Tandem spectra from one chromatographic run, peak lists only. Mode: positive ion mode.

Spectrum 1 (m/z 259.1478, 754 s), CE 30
52.4905:67
73.9199:69
89.7898:75
92.1946:73
134.5281:72
154.9694:1000

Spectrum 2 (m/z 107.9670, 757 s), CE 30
65.4599:554
80.0496:1000
89.3059:675

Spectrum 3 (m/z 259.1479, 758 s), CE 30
63.5013:68
73.3042:58
135.5782:54
154.9693:1000
170.5123:59
230.8481:75

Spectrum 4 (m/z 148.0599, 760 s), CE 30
55.0546:265
84.0445:1000
130.0501:185
148.0584:183

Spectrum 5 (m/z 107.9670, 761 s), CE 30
80.0497:1000
87.1210:804
90.9586:654

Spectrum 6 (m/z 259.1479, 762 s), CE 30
56.7186:67
76.8081:57
137.2432:65
146.1765:70
154.9691:1000

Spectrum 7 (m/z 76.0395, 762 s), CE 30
51.4765:620
58.0656:1000
62.2206:709
62.8549:597
70.8266:664
73.5391:601
76.0395:932

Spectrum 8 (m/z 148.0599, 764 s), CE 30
57.1706:145
57.8672:142
59.3619:154
59.7344:136
72.2811:127
73.1290:132
79.5558:142
80.5858:132
83.4110:139
84.0445:1000
102.0551:186
119.2666:132

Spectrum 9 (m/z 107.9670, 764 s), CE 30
55.8241:623
62.0978:626
80.0496:1000
80.3995:701
93.5737:628

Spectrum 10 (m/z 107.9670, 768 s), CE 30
58.0274:666
69.9852:754
80.0498:1000
82.0502:719

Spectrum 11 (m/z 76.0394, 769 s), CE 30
58.0655:1000
76.0394:545

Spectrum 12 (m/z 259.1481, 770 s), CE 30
62.9819:102
154.9695:1000

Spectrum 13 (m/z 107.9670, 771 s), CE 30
80.0496:1000
99.7457:821

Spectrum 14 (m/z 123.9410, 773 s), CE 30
80.0496:671
96.0443:1000
107.0855:590

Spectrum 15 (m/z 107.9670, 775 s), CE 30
80.3656:948
87.8306:1000
88.9559:984

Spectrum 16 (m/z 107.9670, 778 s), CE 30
53.0458:543
80.0495:1000

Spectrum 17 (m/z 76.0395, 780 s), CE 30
58.0654:750
76.0392:1000

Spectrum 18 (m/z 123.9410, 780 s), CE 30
96.0447:1000

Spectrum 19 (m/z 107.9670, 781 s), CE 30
50.6594:593
53.2382:651
53.2759:573
55.5069:657
80.0495:1000
105.5467:759

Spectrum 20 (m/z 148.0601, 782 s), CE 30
84.0444:1000
103.6440:137
105.6829:136
148.0602:168

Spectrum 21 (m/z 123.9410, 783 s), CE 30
96.0450:1000
121.0566:708

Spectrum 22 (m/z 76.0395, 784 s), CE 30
55.5009:431
58.0655:1000
73.0005:488
76.0397:925

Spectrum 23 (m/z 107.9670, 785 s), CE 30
80.0497:1000
102.3835:697

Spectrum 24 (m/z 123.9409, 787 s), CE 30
96.0443:1000
102.0418:585
107.0603:620

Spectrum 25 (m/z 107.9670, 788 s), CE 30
51.9971:816
64.0878:835
80.0497:1000

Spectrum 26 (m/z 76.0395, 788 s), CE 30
55.1049:959
59.0947:838
60.7350:1000
66.5726:996
68.1344:967
71.2380:880

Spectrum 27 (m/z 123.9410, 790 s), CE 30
51.0280:511
84.8756:475
96.0447:1000

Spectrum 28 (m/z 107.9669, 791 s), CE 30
71.4169:578
80.0496:1000
92.9538:521

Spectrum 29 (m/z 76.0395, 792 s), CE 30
50.0178:610
51.8026:722
58.0655:1000
76.0393:920

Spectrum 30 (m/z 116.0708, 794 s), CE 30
70.0653:1000
116.0708:247

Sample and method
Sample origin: Arabidopsis thaliana
Instrument: Thermo Q Exactive HF hybrid Orbitrap
Material: plant tissue
Method: HILIC amide, positive mode
Data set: Arabidopsis Nit1 knockout metabolomics
Accession: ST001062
